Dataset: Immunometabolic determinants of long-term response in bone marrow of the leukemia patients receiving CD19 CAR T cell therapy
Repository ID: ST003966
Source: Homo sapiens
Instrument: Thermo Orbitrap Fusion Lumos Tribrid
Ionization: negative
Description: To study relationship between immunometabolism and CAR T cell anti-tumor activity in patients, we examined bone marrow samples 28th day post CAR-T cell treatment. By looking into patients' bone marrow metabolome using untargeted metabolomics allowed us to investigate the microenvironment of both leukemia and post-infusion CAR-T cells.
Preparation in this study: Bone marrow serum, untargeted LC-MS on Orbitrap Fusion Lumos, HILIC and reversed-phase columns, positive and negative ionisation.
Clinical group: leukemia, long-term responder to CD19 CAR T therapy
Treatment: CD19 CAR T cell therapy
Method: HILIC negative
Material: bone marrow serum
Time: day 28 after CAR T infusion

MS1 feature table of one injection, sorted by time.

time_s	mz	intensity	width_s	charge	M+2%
458	633.0366	2.2e5	9	1	-
458	201.0201	1.1e5	6	-	-
458	715.0400	8.0e4	7	-	-
458	373.0107	7.9e4	12	-	-
459	199.9693	2.6e5	4	-	-
459	261.0286	1.5e5	4	-	-
460	143.9913	2.5e5	18	-	-
460	221.9512	1.3e5	3	-	-
460	303.9544	1.3e5	3	-	-
460	154.9962	1.0e5	18	-	-
460	139.1108	9.0e4	6	-	-
460	385.9578	6.7e4	3	-	-
461	145.0505	1.4e5	3	-	-
461	185.0568	9.5e4	4	-	-
461	249.0356	7.9e4	2	-	-
462	287.0521	3.0e5	4	1	-
462	283.0799	2.0e5	30	-	-
462	115.0513	1.8e5	4	-	-
462	197.0544	1.6e5	4	-	-
462	111.0200	1.4e5	4	-	-
462	156.9909	9.5e4	63	-	-
463	362.9820	1.1e5	19	-	-
466	345.0157	7.1e4	19	-	-
467	201.1245	9.2e4	5	-	-
467	124.1221	1.3e6	2	-	-
467	213.0171	1.2e5	16	-	-
467	280.9787	7.0e4	19	-	-
469	116.9724	2.3e5	14	-	-
469	522.9526	8.7e4	13	-	-
469	118.9695	7.6e4	21	-	-
470	124.1220	1.2e6	4	-	-
470	116.9724	2.3e5	3	-	-
471	276.9429	1.2e5	12	-	-
472	197.9632	1.6e5	13	-	-
472	231.0486	7.8e4	6	-	-
472	158.9391	1.9e5	50	-	-
472	248.9605	1.4e5	19	-	-
472	174.0020	6.9e4	15	-	-
473	358.9463	2.1e5	11	1	12
473	116.9724	1.9e5	3	-	-
473	292.8916	1.6e5	11	-	-
473	440.9495	1.5e5	13	-	-
473	314.9281	1.4e5	12	1	24
473	144.0665	9.3e4	5	-	-
473	310.9022	7.5e4	10	-	-
474	146.9659	3.6e5	13	-	-
474	256.9610	2.6e5	14	-	-
474	254.9611	2.5e5	16	-	-
474	292.9459	6.8e4	13	-	-
474	358.8918	6.6e4	8	-	-
474	286.9120	6.6e4	10	-	-
474	119.9469	6.5e4	12	-	-
474	336.9642	6.5e4	9	-	-
474	196.0728	1.8e5	5	1	-
474	304.0341	1.2e5	3	1	-
474	250.9816	1.0e5	11	-	-
474	210.9315	7.3e4	8	-	-
475	208.9346	1.8e5	8	-	-
475	149.0455	2.9e5	7	-	-
476	376.0603	1.1e5	5	-	-
476	458.0638	6.7e4	4	-	-
476	498.0564	6.6e4	5	-	-
476	212.0540	1.0e6	4	1	-
476	135.0299	3.7e5	9	-	-
476	131.0349	3.4e5	4	1	-
476	132.0666	1.4e5	5	-	-
476	294.0572	1.3e5	5	-	-
476	304.0162	1.1e5	6	-	-
476	215.0284	9.6e4	4	-	-
476	466.1287	7.9e4	5	-	-
477	146.0822	1.3e6	4	1	-
477	187.1088	4.3e5	4	1	-
477	283.0912	2.1e5	4	1	-
477	226.0391	1.6e5	4	-	-
477	173.0091	1.5e5	8	-	-
477	291.1563	9.2e4	3	-	-
477	241.0807	3.7e5	4	1	-
477	128.0353	2.4e5	4	-	-
477	302.1222	1.9e5	4	1	-
477	129.0193	1.8e5	9	-	-
477	310.1145	1.3e5	4	-	-
477	147.0662	8.3e4	8	-	-
477	249.1456	8.2e4	3	-	-
477	228.0853	7.6e4	4	-	-
477	250.0752	7.1e4	4	-	-
478	196.9943	1.1e6	13	-	-
478	317.0209	8.2e5	4	1	-
478	121.0444	8.0e5	5	1	-
478	179.0381	6.1e5	6	1	4
478	94.9806	6.0e5	8	-	-
478	155.0018	5.1e5	46	-	-
478	167.0132	4.7e5	7	-	-
478	208.0646	4.4e5	4	1	-
478	256.9997	4.1e5	4	1	-
478	334.0498	3.7e5	5	1	-
478	199.0700	3.6e5	4	1	6
478	96.9762	3.1e5	15	-	-
478	262.0055	3.0e5	4	-	-
478	173.9574	2.7e5	13	1	7
478	252.0465	2.5e5	5	1	-
478	245.9837	1.6e5	4	-	-
478	268.1038	1.4e5	4	-	-
478	76.9700	1.3e5	8	-	-
478	156.9975	1.2e5	9	-	-
478	145.0618	1.2e5	7	-	-
478	166.9838	1.2e5	6	-	-
478	184.0283	1.1e5	3	-	-
478	105.0193	1.1e5	7	-	-
478	120.0165	1.0e5	5	-	-
478	285.9998	9.3e4	7	-	-
478	197.9939	9.1e4	15	-	-
478	77.0546	8.5e4	5	-	-
478	226.0752	8.3e4	3	-	-
478	266.0883	8.1e4	4	-	-
478	196.0616	7.9e4	6	-	-
478	286.0420	7.2e4	3	-	-
478	495.1554	6.6e4	4	-	-
478	346.0475	6.5e4	3	-	-
478	154.9474	7.2e5	13	-	-
478	174.9542	2.4e5	13	-	-
478	232.9790	2.3e5	13	-	-
478	416.0532	2.0e5	5	1	-
478	178.9838	1.0e5	12	-	-
478	363.0765	7.5e4	5	-	-
478	155.9469	6.9e4	12	-	-
478	445.0797	6.5e4	4	-	-
479	167.0210	7.2e5	3	1	-
479	405.0983	1.3e5	3	-	-
479	323.0951	9.8e4	3	-	-
479	291.1675	6.9e4	4	-	-
479	487.1016	6.7e4	2	-	-
480	241.0919	5.2e5	4	1	-
480	198.9906	1.1e5	13	-	-
480	458.0750	1.3e5	4	1	-
481	130.0621	1.0e6	4	1	-
481	294.0683	4.2e5	4	1	-
481	365.1168	3.4e5	3	1	-
481	436.1654	3.1e5	3	1	-
481	376.0716	3.0e5	4	1	-
481	72.9931	2.6e5	74	-	-
481	188.0208	2.3e5	4	-	-
481	447.1202	1.7e5	3	-	-
481	215.0396	1.3e5	4	-	-
481	112.0516	1.2e5	4	-	-
481	242.0760	9.1e4	4	-	-
481	339.1399	8.7e4	3	-	-
481	341.0723	7.5e4	3	-	-
481	190.0179	6.8e4	4	-	-
481	518.1681	6.4e4	3	-	-
482	186.0884	2.9e5	4	1	-
482	73.0296	6.2e5	2	-	-
484	146.9659	2.9e5	7	-	-
484	469.0296	1.2e5	5	-	-
484	387.0264	4.1e5	6	1	-
485	194.9887	2.6e5	18	-	-
485	358.9462	2.3e5	6	1	19
485	334.9387	7.5e4	8	1	-
485	116.9724	1.7e5	6	-	-
485	440.9494	1.3e5	6	1	26
485	336.9100	1.1e5	6	1	-
485	197.9632	8.9e4	6	-	-
485	248.9604	7.1e4	7	-	-
486	314.9282	2.0e5	6	1	25
486	358.8919	8.5e4	5	-	-
486	254.9611	3.1e5	7	-	-
486	276.9429	1.9e5	6	-	-
486	236.9528	1.5e5	8	-	-
486	336.9643	9.7e4	6	-	-
486	418.9131	9.3e4	5	1	-
487	255.0964	1.3e5	4	-	-
488	230.0647	1.5e5	9	-	-
488	351.1112	7.7e4	4	2	-
488	173.0931	8.1e5	4	1	-
488	364.0604	2.6e5	9	1	-
488	214.0333	1.2e5	9	1	-
488	446.0637	1.1e5	4	-	-
489	282.0571	3.8e5	9	1	-
489	176.0096	3.0e5	9	1	34
489	314.1335	2.1e5	3	-	-
489	505.1011	7.0e4	4	-	-
490	203.0285	7.3e5	6	1	-
490	341.0943	4.9e5	4	1	-
490	400.1316	3.9e5	3	1	-
490	369.9937	2.4e5	5	1	12
490	423.0978	2.1e5	4	-	-
490	482.1349	1.7e5	3	1	-
490	541.1724	9.1e4	3	-	-
490	317.0502	7.3e4	4	-	-
490	119.0542	6.6e5	5	1	-
490	257.0868	3.3e5	3	1	-
490	287.0103	2.9e5	4	-	-
490	351.9831	1.5e5	5	1	-
490	256.0859	1.1e5	5	-	-
490	196.0283	9.0e4	5	-	-
490	398.1271	8.5e4	3	-	-
490	72.0090	6.8e4	5	-	-
491	267.1098	2.8e5	4	1	-
491	298.1144	2.2e5	5	1	-
491	116.0466	6.9e4	3	-	-
491	268.0915	8.0e5	4	1	-
491	334.0633	2.4e5	6	1	-
491	409.1321	1.9e5	3	1	-
491	316.0527	9.9e4	6	-	-
491	326.0503	7.0e4	3	-	-
492	209.0543	6.1e5	3	1	-
492	350.0948	2.0e5	4	-	-
492	277.0918	1.8e5	2	-	-
492	291.0576	1.6e5	4	-	-
492	418.1324	9.0e4	3	-	-
492	432.0980	8.3e4	4	-	-
492	359.0952	7.2e4	2	-	-
492	373.0606	7.2e4	4	-	-
493	165.0193	3.7e5	6	1	-
494	123.9020	7.1e4	81	-	-
494	132.0666	1.2e5	4	-	-
495	341.1090	1.8e5	3	1	-
495	314.9283	1.5e5	5	1	-
495	336.9099	9.0e4	4	-	-
495	377.0858	7.5e4	4	-	-
495	336.9643	6.7e4	5	-	-
495	365.1355	6.7e4	3	-	-
496	245.0432	4.7e5	4	1	-
497	215.0649	1.6e5	4	-	-
497	239.0773	9.9e4	3	-	-
497	278.0005	8.1e4	14	-	-
498	320.0341	3.4e5	4	1	-
498	215.0327	3.1e5	10	1	36
498	232.9790	3.1e5	11	-	-
498	179.0561	2.8e5	8	-	-
498	402.0373	2.5e5	4	1	-
498	303.0053	2.4e5	3	-	-
498	171.0387	1.3e5	4	-	-
498	139.0262	1.0e5	9	-	-
498	242.9840	9.9e4	3	-	-
498	484.0406	9.4e4	3	-	-
498	197.9939	7.4e4	14	-	-
498	198.9907	7.4e4	15	-	-
498	178.9838	7.3e4	14	-	-
498	241.0930	6.9e4	3	-	-
498	163.0248	6.5e4	16	-	-
498	156.0278	1.1e6	4	1	-
498	196.9943	9.2e5	12	-	-
498	154.9474	8.2e5	12	-	-
498	121.0444	6.6e5	5	1	-
498	305.0232	4.4e5	14	-	-
498	117.0193	4.3e5	5	-	-
498	250.9816	3.6e5	13	-	-
498	173.9575	3.6e5	12	1	-
498	210.9314	3.5e5	13	-	-
498	387.0264	2.6e5	13	1	-
498	174.9542	2.6e5	13	-	-
498	247.9899	2.3e5	3	-	-
498	256.9908	2.2e5	3	-	-
498	154.9656	1.9e5	4	-	-
498	194.9059	1.9e5	14	-	-
498	238.0310	1.8e5	4	-	-
498	325.1844	1.5e5	30	1	-
498	252.9786	1.5e5	13	-	-
498	116.9724	1.2e5	13	-	-
498	328.9590	1.1e5	12	-	-
498	293.1143	8.5e4	3	-	-
498	339.2000	7.9e4	39	1	-
498	268.9014	7.8e4	11	-	-
498	278.9727	7.4e4	4	-	-
498	297.1531	7.2e4	30	-	-
498	77.0545	7.1e4	4	-	-
498	469.0296	6.6e4	13	-	-
498	191.0562	6.4e4	11	-	-
499	145.0142	9.2e5	3	1	-
499	208.9346	8.1e5	13	-	-
499	101.0244	6.3e5	5	1	-
499	116.9285	5.2e5	29	-	-
499	286.9120	3.5e5	13	-	-
499	362.1021	1.6e5	4	2	-
499	235.9536	1.1e5	13	-	-
499	413.0058	1.0e5	4	-	-
499	209.9342	8.4e4	11	-	-
499	248.9993	4.9e5	4	1	-
499	129.0557	2.3e5	59	-	-
499	331.0026	2.2e5	4	-	-
500	166.9962	2.8e5	4	-	-
500	288.9089	1.5e5	14	-	-
500	415.1837	6.7e4	5	-	-
500	286.9508	9.9e4	16	-	-
501	290.0882	2.3e5	3	-	-
501	396.9310	7.7e4	7	-	-
501	328.9979	6.8e4	29	-	-
502	259.1299	1.5e5	3	-	-
502	281.1119	1.1e5	3	-	-
502	440.9495	8.5e4	7	-	-
502	262.9896	8.2e4	16	-	-
502	257.9607	6.7e4	14	-	-
502	256.9610	4.0e5	15	-	-
502	336.9643	1.2e5	7	-	-
503	358.9462	2.1e5	7	-	-
503	310.9022	1.7e5	10	-	-
504	276.9429	2.0e5	7	-	-
504	336.9099	1.3e5	7	-	-
504	254.9067	7.4e4	7	-	-
504	338.9640	6.5e4	6	-	-
504	189.0881	2.1e5	3	-	-
504	233.9243	2.0e5	28	-	-
504	292.9459	1.5e5	15	-	-
504	358.8919	8.5e4	6	1	-
504	418.9132	8.0e4	6	1	-
505	254.9611	3.8e5	7	-	-
505	217.0030	3.6e5	16	-	-
505	292.8915	3.6e5	9	-	-
505	314.9282	2.4e5	7	1	24
505	234.9213	1.9e5	15	-	-
505	236.9528	1.4e5	14	-	-
505	236.9713	1.3e5	9	-	-
505	98.9719	1.3e5	9	-	-
505	301.0806	1.0e5	3	-	-
505	279.0987	9.2e4	3	-	-
505	334.9386	8.8e4	14	-	-
505	370.8689	8.3e4	7	1	18
505	374.8947	8.1e4	6	1	-
505	293.8911	7.9e4	8	-	-
505	288.9467	7.8e4	7	-	-
505	261.0880	6.9e4	3	-	-
505	210.9691	6.6e4	9	-	-
506	195.0887	4.2e5	3	1	-
506	246.0418	1.1e5	3	-	-
507	319.0271	7.4e5	2	-	-
507	128.0352	4.2e5	2	-	-
507	164.0386	3.2e5	3	-	-
507	309.0682	3.2e5	2	-	-
507	398.1199	1.7e5	2	-	-
507	286.1021	1.3e5	2	-	-
507	332.0899	1.1e5	2	-	-
507	150.0230	1.1e5	7	-	-
507	363.1401	9.5e4	2	-	-
507	175.0248	6.5e4	4	-	-
508	308.0746	8.2e4	3	2	-
508	131.0350	2.3e5	8	-	-
508	570.2165	2.0e5	3	1	-
508	292.0723	8.1e4	3	-	-
508	133.0142	7.7e4	4	-	-
508	78.9590	6.9e4	4	-	-
508	99.0087	6.5e4	24	-	-
509	195.0449	9.7e5	3	1	-
509	291.1311	9.1e5	3	1	-
509	191.0198	9.1e5	3	1	-
509	121.0444	8.2e5	6	1	-
509	117.0193	7.0e5	6	1	-
509	146.0589	6.2e5	4	-	-
509	195.0510	4.6e5	22	1	-
509	101.0720	4.2e5	3	-	-
509	109.0407	3.9e5	5	1	-
509	314.0213	2.7e5	3	1	-
509	296.9946	2.6e5	4	1	-
509	374.0424	2.4e5	3	1	-
509	84.0454	1.8e5	3	-	-
509	171.0663	1.7e5	4	-	-
509	125.0357	1.3e5	3	-	-
509	173.0091	1.1e5	7	-	-
509	111.0088	9.7e4	2	-	-
509	82.0298	8.5e4	5	-	-
509	146.0696	8.0e4	5	-	-
509	493.1202	7.8e4	3	-	-
509	77.0546	7.1e4	7	-	-
509	475.1475	6.7e4	4	-	-
509	114.0275	6.4e4	3	-	-
509	161.0091	2.5e5	3	-	-
509	329.0870	1.7e5	5	1	-
510	203.0205	2.9e5	7	-	-
510	649.2166	1.7e5	4	1	-
510	162.0155	1.5e5	3	-	-
510	371.0718	1.4e5	4	-	-
510	74.0357	8.2e4	3	-	-
511	395.1162	3.3e5	3	1	-
511	309.0682	1.5e5	3	-	-
511	205.0175	9.7e4	7	-	-
511	265.0207	7.3e4	6	-	-
511	319.0271	1.1e6	3	1	7
511	230.0394	2.0e5	4	-	-
511	397.0044	1.4e5	3	1	-
511	378.9941	1.1e5	3	-	-
511	293.1144	1.0e5	3	-	-
511	356.1557	7.3e4	3	-	-
511	167.0438	6.9e4	7	-	-
512	440.1378	3.6e5	3	-	-
512	188.1041	2.0e5	3	-	-
512	145.0977	7.7e4	4	-	-
512	73.0296	6.1e5	2	-	-
512	487.1786	3.2e5	3	1	-
512	272.9946	2.8e5	4	1	-
512	72.0090	8.1e4	4	-	-
512	567.1629	6.5e4	3	-	-
513	446.1519	8.4e5	3	1	-
513	399.1111	4.3e5	3	1	-
513	358.0846	3.0e5	2	-	-
513	354.0897	2.3e5	4	1	-
513	182.0126	1.7e5	4	-	-
513	279.0003	1.6e5	4	1	-
513	337.9675	1.5e5	4	-	-
513	279.9971	1.4e5	4	-	-
513	440.0879	9.1e4	3	-	-
513	485.1094	8.2e4	2	-	-
